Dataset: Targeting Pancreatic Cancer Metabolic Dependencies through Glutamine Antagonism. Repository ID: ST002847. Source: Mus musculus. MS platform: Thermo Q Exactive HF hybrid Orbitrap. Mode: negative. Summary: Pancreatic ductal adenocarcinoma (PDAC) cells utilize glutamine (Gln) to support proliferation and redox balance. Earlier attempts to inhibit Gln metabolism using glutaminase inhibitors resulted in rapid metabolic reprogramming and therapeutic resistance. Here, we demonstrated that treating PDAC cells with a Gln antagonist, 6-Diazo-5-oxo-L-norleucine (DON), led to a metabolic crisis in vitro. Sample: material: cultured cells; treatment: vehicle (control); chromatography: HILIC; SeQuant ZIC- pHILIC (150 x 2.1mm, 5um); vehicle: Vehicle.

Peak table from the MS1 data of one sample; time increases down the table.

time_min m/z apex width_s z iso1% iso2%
2.89 120.9952 2.7e4 28 - - -
2.91 121.0507 1.8e5 9 - - -
2.91 121.9361 1.1e5 6 - - -
2.91 121.9587 8.7e4 12 - - -
2.91 78.0280 7.6e4 6 - - -
2.91 110.0348 6.7e4 9 - - -
2.91 78.0518 5.3e4 43 - - -
2.91 487.7453 4.7e4 10 - - -
2.91 108.0383 3.9e4 11 - - -
2.91 450.2613 3.0e4 27 - - -
2.91 185.0817 2.7e4 10 - - -
2.93 121.9135 9.4e4 17 - - -
2.93 121.9376 6.1e4 13 - - -
2.93 121.9605 4.3e4 15 - - -
2.93 78.0406 4.1e4 28 - - -
2.95 173.0242 1.0e5 11 - - -
2.95 437.2854 6.4e4 34 - - -
2.95 329.2328 3.8e4 13 - - -
2.97 121.9112 5.6e4 4 - - -
2.97 283.3478 5.5e4 5 - - -
2.97 121.9568 4.1e4 5 - - -
2.97 487.7351 3.5e4 10 - - -
2.97 727.5457 2.9e4 74 - - -
2.97 301.1569 2.7e4 14 - - -
2.99 452.2771 7.3e4 30 - - -
3.02 91.0387 4.3e4 15 - - -
3.02 355.2481 3.5e4 19 - - -
3.02 270.0250 3.1e4 13 - - -
3.04 89.0415 1.1e5 13 - - -
3.08 242.1755 1.8e5 11 1 13 -
3.08 131.0351 8.1e4 5 - - -
3.08 134.8637 5.7e4 10 - - -
3.08 148.0510 3.8e4 7 - - -
3.08 71.0128 3.2e4 24 - - -
3.16 129.0909 1.6e5 8 - - -
3.18 171.1018 9.8e4 15 - - -
3.23 145.0508 1.4e5 6 - - -
3.23 121.0507 1.3e5 5 - - -
3.23 92.0241 1.1e5 6 - - -
3.23 82.0399 9.2e4 5 - - -
3.23 163.0615 9.2e4 5 - - -
3.23 131.0351 7.0e4 6 - - -
3.23 106.0597 6.8e4 5 - - -
3.23 133.0508 5.8e4 6 - - -
3.23 243.1705 5.8e4 9 - - -
3.23 107.0430 5.7e4 6 - - -
3.23 136.0504 5.4e4 6 - - -
3.23 157.0502 4.4e4 6 - - -
3.23 171.0669 4.3e4 15 - - -
3.23 110.0347 4.2e4 6 - - -
3.23 81.0446 4.1e4 8 - - -
3.23 175.0617 2.9e4 6 - - -
3.25 369.2274 4.2e4 13 - - -
3.25 94.9962 3.1e4 17 - - -
3.29 155.0700 8.7e4 15 - - -
3.29 229.1551 6.2e4 7 - - -
3.29 157.0859 6.2e4 7 - - -
3.29 543.2560 6.2e4 9 1 24 -
3.29 182.0450 6.1e4 8 - - -
3.29 165.0547 4.8e4 7 - - -
3.29 127.8960 4.4e4 75 - - -
3.29 281.1750 3.5e4 5 - - -
3.29 207.0113 3.4e4 7 - - -
3.29 263.1489 3.1e4 5 - - -
3.29 199.0966 2.8e4 9 - - -
3.29 183.1019 2.7e4 9 - - -
3.31 155.0705 8.5e4 9 - - -
3.31 630.2871 5.7e4 8 1 45 -
3.31 400.0926 3.4e4 13 - - -
3.31 300.1920 3.1e4 7 - - -
3.31 196.8663 2.9e4 5 - - -
3.31 187.0965 2.7e4 6 - - -
3.34 277.1219 1.1e5 18 - - -
3.34 311.1855 8.9e4 8 - - -
3.34 337.9049 3.0e4 9 - - -
3.36 112.9617 8.8e4 8 - - -
3.38 78.0266 3.3e4 20 - - -
3.38 111.0074 3.1e4 30 - - -
3.40 166.0922 6.3e4 27 - - -
3.40 78.0485 3.4e4 13 - - -
3.44 121.9117 4.2e4 15 - - -
3.46 68.9843 1.3e5 11 - - -
3.46 121.9579 3.3e4 13 - - -
3.46 213.9630 3.2e4 16 - - -
3.46 78.0507 3.0e4 11 - - -
3.49 394.1608 6.9e4 38 - - -
3.49 78.0263 3.4e4 16 - - -
3.51 112.9617 8.3e4 11 - - -
3.55 131.0701 6.0e4 28 - - -
3.58 113.0054 1.1e5 7 - - -
3.58 157.1228 3.8e4 8 - - -
3.58 78.0488 2.6e4 15 - - -
3.60 132.0555 1.6e5 12 - - -
3.60 163.0615 6.2e4 9 - - -
3.60 166.0927 5.9e4 21 - - -
3.60 148.9998 4.9e4 16 - - -
3.60 150.0006 3.9e4 17 - - -
3.60 121.9337 3.8e4 12 - - -
3.62 150.0010 5.1e4 7 - - -
3.62 121.9121 3.4e4 20 - - -
3.64 134.8641 1.3e5 60 - - -
3.66 83.0239 1.5e5 10 - - -
3.66 145.0507 1.4e5 8 - - -
3.66 82.0398 6.1e4 14 - - -
3.66 171.0668 5.1e4 12 - - -
3.66 148.0509 3.1e4 17 - - -
3.69 94.9629 3.6e4 18 - - -
3.69 78.0494 3.4e4 22 - - -
3.71 91.0054 5.3e4 31 - - -
3.71 121.9560 4.6e4 6 - - -
3.71 78.0264 4.0e4 11 - - -
3.71 94.9965 2.9e4 6 - - -
3.73 93.0175 3.8e4 38 - - -
3.75 78.0492 5.4e4 8 - - -
3.75 121.9131 4.6e4 9 - - -
3.75 136.8616 4.3e4 28 - - -
3.77 832.6046 9.5e4 240 - - -
3.77 848.5982 7.8e4 283 1 56 -
3.77 700.5266 7.0e4 131 1 43 -
3.77 78.0269 5.1e4 5 - - -
3.77 91.0048 4.3e4 17 - - -
3.77 78.0508 3.9e4 6 - - -
3.77 874.6144 3.5e4 159 - - -
3.77 728.5576 3.2e4 88 - - -
3.77 752.5586 3.1e4 40 - - -
3.79 134.0057 1.7e5 13 - - -
3.79 82.0398 7.6e4 9 - - -
3.79 121.9342 6.9e4 12 - - -
3.79 121.9122 6.5e4 11 - - -
3.79 106.0594 6.5e4 20 - - -
3.79 133.0507 5.5e4 27 - - -
3.79 91.0365 5.4e4 14 - - -
3.79 159.0660 4.5e4 15 - - -
3.79 165.4735 4.5e4 11 - - -
3.79 166.4851 4.5e4 11 - - -
3.79 94.9960 3.7e4 60 - - -
3.79 172.0620 3.1e4 14 - - -
3.79 745.5557 2.8e4 31 - - -
3.81 121.9568 6.4e4 8 - - -
3.81 78.0498 6.4e4 8 - - -
3.81 78.0271 6.1e4 5 - - -
3.81 169.9693 5.4e4 11 - - -
3.81 78.0379 3.9e4 19 - - -
3.81 157.0505 3.9e4 9 - - -
3.81 293.1134 3.7e4 53 - - -
3.81 830.5885 3.0e4 57 - - -
3.81 123.0551 2.8e4 17 - - -
3.84 121.9555 4.8e4 7 - - -
3.84 199.1695 3.0e4 66 - - -
3.86 91.0287 1.8e5 12 - - -
3.86 83.0239 1.7e5 25 - - -
3.86 145.0508 1.6e5 11 - - -
3.86 92.0240 1.3e5 15 - - -
3.86 131.0350 1.2e5 12 - - -
3.86 171.0665 8.9e4 14 - - -
3.86 163.0617 8.5e4 11 - - -
3.86 118.0397 6.8e4 12 - - -
3.86 81.0446 6.4e4 31 - - -
3.86 186.0775 6.2e4 11 - - -
3.86 121.9328 5.6e4 5 - - -
3.86 136.0503 5.2e4 11 - - -
3.86 105.0444 5.2e4 11 - - -
3.86 110.0346 4.8e4 14 - - -
3.86 90.0085 4.7e4 12 - - -
3.86 130.0396 4.7e4 21 - - -
3.86 121.9104 4.5e4 8 - - -
3.86 213.0889 4.2e4 10 - - -
3.86 78.0255 3.9e4 5 - - -
3.86 159.0666 3.8e4 13 - - -
3.86 149.0455 3.8e4 15 - - -
3.86 122.0347 3.7e4 18 - - -
3.86 95.0236 3.6e4 11 - - -
3.86 146.0712 2.6e4 25 - - -
3.86 202.0723 2.6e4 12 - - -
3.86 177.0767 2.6e4 19 - - -
3.88 120.0554 7.2e4 12 - - -
3.88 181.9730 3.9e4 25 - - -
3.88 203.8333 2.7e4 39 - - -
3.90 121.0507 1.3e5 12 - - -
3.90 148.0503 4.7e4 24 - - -
3.90 157.0505 4.6e4 18 - - -
3.90 78.0490 4.4e4 17 - - -
3.90 134.0348 4.2e4 11 - - -
3.90 121.9347 4.0e4 11 - - -
3.90 198.0776 3.3e4 14 - - -
3.90 147.0660 3.2e4 12 - - -
3.93 121.9334 4.5e4 10 - - -
3.93 78.0377 3.6e4 36 - - -
3.95 744.5524 5.4e4 144 - - -
3.98 209.0447 3.8e4 46 - - -
3.98 188.0921 3.2e4 47 - - -
4.08 121.9358 3.0e4 5 - - -
4.10 171.0668 3.4e4 14 - - -
4.12 101.0594 6.2e4 37 - - -
4.12 166.0178 4.3e4 7 - - -
4.23 131.0350 6.3e4 11 - - -
4.23 171.0660 4.3e4 22 - - -
4.23 94.9624 3.5e4 45 - - -
4.26 109.0394 1.9e5 15 - - -
4.26 106.0199 4.7e4 14 - - -
4.26 110.0347 3.0e4 49 - - -
4.34 121.0285 1.8e5 29 - - -
4.39 166.0156 5.5e4 11 - - -
4.39 121.0159 4.7e4 12 - - -
4.39 166.0931 4.6e4 17 - - -
4.39 121.0642 3.6e4 11 - - -
4.39 94.9966 2.9e4 17 - - -
4.39 106.0206 2.9e4 12 - - -
4.41 125.0344 7.0e4 23 - - -
4.41 99.9244 2.8e4 17 - - -
4.44 241.0823 3.5e4 26 - - -
4.44 162.9018 3.4e4 10 - - -
4.44 121.9361 3.2e4 17 - - -
4.46 162.9022 4.0e4 14 - - -
4.46 265.1187 2.7e4 65 - - -
4.49 121.0151 5.8e4 17 - - -
4.51 188.0926 3.0e4 13 - - -
4.51 121.9386 2.8e4 11 - - -
4.53 143.9144 3.2e4 16 - - -
4.56 121.9590 2.7e4 19 - - -
4.73 106.0202 3.7e4 12 - - -
4.77 221.0923 8.1e4 39 - - -
4.77 94.9629 3.8e4 27 - - -
4.82 134.0460 4.6e4 23 - - -
4.82 94.9965 3.6e4 15 - - -
4.82 329.2872 3.3e4 200 - - -
4.82 143.1065 3.1e4 102 - - -
4.84 106.0600 4.2e4 29 - - -
4.84 163.0618 4.1e4 24 - - -
4.84 148.0505 2.8e4 28 - - -
4.87 186.0776 2.8e4 45 - - -
4.89 106.0205 2.8e4 12 - - -
4.89 91.0055 2.7e4 13 - - -
4.91 176.0379 1.4e5 30 - - -
4.91 128.0340 2.8e4 34 - - -
4.98 201.1236 4.2e4 48 - - -
5.02 134.8642 9.7e4 63 - - -
5.04 166.0928 6.2e4 9 - - -
5.04 91.0369 3.0e4 30 - - -
5.06 157.1225 4.9e4 59 - - -
5.08 231.1342 5.8e4 36 - - -
5.08 170.0199 3.2e4 49 - - -
5.08 91.0051 3.1e4 40 - - -
5.08 121.9374 2.6e4 28 - - -
5.11 106.0199 3.1e4 33 - - -
5.13 106.0593 2.7e4 7 - - -
5.15 87.0439 5.5e4 40 - - -
5.17 251.1031 1.3e5 34 - - -
5.17 396.1876 5.0e4 54 1 19 -
5.19 168.0657 1.0e5 18 - - -
5.28 157.0501 3.2e4 19 - - -
5.31 85.0283 1.0e5 29 - - -
5.33 501.2665 2.8e4 27 - - -
5.33 457.2407 2.8e4 33 - - -
5.35 191.0819 1.0e5 22 1 9 -
5.40 166.0154 6.6e4 7 - - -
5.40 157.1224 3.8e4 36 - - -
5.40 136.8616 2.7e4 55 - - -
5.45 128.0347 2.6e4 45 - - -
5.47 145.0506 5.8e4 5 - - -
5.47 131.0349 5.2e4 7 - - -
5.49 121.9366 2.7e4 17 - - -
5.52 166.0142 6.8e4 11 - - -
5.52 94.9625 4.0e4 34 - - -
5.52 127.9826 2.9e4 34 - - -
5.56 121.9377 2.9e4 6 - - -
5.58 166.0931 6.0e4 9 - - -
5.58 166.0156 5.4e4 9 - - -
5.58 94.9966 3.6e4 11 - - -
5.60 187.1080 1.9e5 33 - - -
5.62 166.0916 7.1e4 28 - - -
5.62 94.9960 4.2e4 28 - - -
5.65 94.9629 4.2e4 15 - - -
5.65 127.9831 3.3e4 15 - - -
5.65 91.0054 3.1e4 23 - - -
5.65 162.0516 2.6e4 13 - - -
5.67 114.0548 1.6e5 21 - - -
5.67 166.0142 7.0e4 8 - - -
5.67 165.9785 5.2e4 13 - - -
5.67 106.0199 2.8e4 9 - - -
5.69 168.0492 8.9e4 146 - - -
5.69 110.9972 7.6e4 8 - - -
5.69 111.0395 6.6e4 8 - - -
5.69 121.0506 6.2e4 5 - - -
5.69 131.0348 4.8e4 6 - - -
5.69 120.0554 3.3e4 5 - - -
5.69 171.0667 3.0e4 5 - - -
5.69 157.0501 2.9e4 14 - - -
5.69 133.0506 2.7e4 8 - - -
5.71 615.3083 5.1e4 32 - - -
5.71 162.0522 2.9e4 21 - - -
5.71 121.9359 2.7e4 8 - - -
5.73 117.0585 1.7e5 21 - - -
5.75 166.0927 7.2e4 6 - - -
5.75 166.0152 6.8e4 6 - - -
5.75 94.9964 4.3e4 6 - - -
5.75 158.0449 3.3e4 19 - - -
5.75 91.0369 3.2e4 8 - - -
5.75 128.0356 3.0e4 15 - - -
5.77 267.1455 5.2e4 38 1 13 -
5.77 121.9346 2.9e4 6 - - -
5.80 165.9785 3.8e4 6 - - -
5.80 158.0454 2.9e4 15 - - -
5.84 166.0916 7.2e4 8 - - -
5.84 115.0388 5.6e4 22 - - -
5.86 127.8964 3.0e4 9 - - -
5.90 109.0394 8.2e4 6 - - -
5.90 166.0153 7.2e4 6 - - -
5.90 166.0926 6.8e4 6 - - -
5.90 94.9630 4.5e4 6 - - -
5.90 127.9832 3.6e4 6 - - -
5.95 121.9361 2.9e4 15 - - -
5.97 111.0076 3.3e4 58 - - -
5.97 91.0049 2.7e4 12 - - -
5.97 157.0500 2.7e4 31 - - -
5.99 134.8642 7.8e4 58 - - -
5.99 165.9785 3.3e4 13 - - -
6.03 166.0141 7.2e4 10 - - -
6.03 258.1450 6.2e4 33 - - -
6.03 94.9624 4.6e4 10 - - -
6.03 127.9824 3.7e4 10 - - -
6.03 157.1224 3.4e4 79 - - -
6.08 169.0973 1.4e5 96 1 7 7
6.08 160.0606 1.1e5 17 - - -
6.08 168.0493 9.8e4 30 - - -
6.08 132.0112 3.8e4 13 - - -
6.08 236.0921 3.1e4 21 - - -
6.10 91.0365 3.3e4 36 - - -
6.12 136.0182 3.4e4 18 - - -
6.15 166.0154 7.3e4 11 - - -
6.15 166.0929 6.7e4 12 - - -
6.17 145.0512 2.9e4 21 - - -
6.21 209.1248 6.7e4 21 - - -
6.21 221.0922 5.2e4 20 - - -
6.23 202.1077 1.6e5 20 - - -
6.23 167.0568 1.3e5 335 - - -
6.25 166.0142 7.4e4 10 - - -
6.25 94.9625 4.8e4 10 - - -
6.25 127.9825 4.4e4 10 - - -
6.25 206.0460 3.6e4 70 - - -
6.25 91.0050 3.1e4 10 - - -
6.28 73.0283 6.5e4 17 - - -
6.30 166.0917 7.8e4 12 - - -
6.30 94.9960 4.9e4 12 - - -
6.30 128.0349 4.2e4 38 - - -
6.32 172.9570 8.7e4 12 - - -
6.32 154.9462 3.0e4 29 - - -
6.38 94.9630 4.9e4 11 - - -
6.38 119.9702 4.9e4 9 - - -
6.38 127.9833 4.4e4 11 - - -
6.38 165.9785 3.2e4 58 - - -
6.41 107.9329 1.3e5 130 - - -
6.41 187.1080 1.1e5 20 - - -
6.41 168.0492 9.3e4 27 - - -
6.43 166.0925 7.4e4 8 - - -
6.43 120.0175 6.7e4 7 - - -
6.43 410.1559 6.5e4 24 - - -
6.43 94.9960 5.2e4 10 - - -
6.43 91.0364 3.2e4 37 - - -
6.43 615.3449 3.0e4 31 1 37 -
6.47 88.0392 1.1e5 23 - - -
6.47 93.0000 6.4e4 62 - - -
6.52 78.0270 3.4e4 13 - - -
6.52 190.0235 3.3e4 11 - - -
6.52 115.0431 3.2e4 10 - - -
6.52 109.0397 3.0e4 15 - - -
6.55 112.0390 4.6e4 19 - - -
6.57 190.0172 1.8e5 17 1 5 5
6.57 121.9127 3.5e4 15 - - -
6.59 438.0932 7.3e4 15 - - -
6.59 115.0427 3.7e4 19 - - -
6.61 434.0861 6.6e4 14 1 14 -
6.61 242.9926 5.9e4 8 - - -
6.61 132.0553 3.9e4 24 - - -
6.61 111.0082 3.7e4 11 - - -
6.61 121.9557 3.1e4 8 - - -
6.61 78.0501 2.9e4 14 - - -
6.64 181.0498 1.1e5 20 - - -
6.64 166.0172 7.8e4 18 - - -
6.64 243.1321 7.2e4 8 - - -
6.64 121.9332 4.2e4 5 - - -
6.64 121.9572 4.0e4 15 - - -
6.64 121.9108 3.9e4 5 - - -
6.64 78.0496 3.3e4 12 - - -
6.64 78.0384 3.1e4 12 - - -
6.66 434.1401 1.6e5 17 1 16 -
6.66 454.1486 1.2e5 20 - - -
6.66 431.1770 5.0e4 21 - - -
6.66 432.1042 2.7e4 18 - - -
6.68 121.9356 5.5e4 7 - - -
6.68 496.1190 4.8e4 19 - - -
6.68 165.0740 4.6e4 8 - - -
6.68 203.8336 4.0e4 102 - - -
6.68 190.0238 3.8e4 14 - - -
6.68 91.0051 3.5e4 31 - - -
6.68 509.1117 3.4e4 14 1 30 -
6.68 425.1190 3.2e4 14 - - -
6.68 78.0386 3.1e4 21 - - -
6.68 305.0357 2.9e4 18 - - -
6.70 200.0555 8.7e4 18 - - -
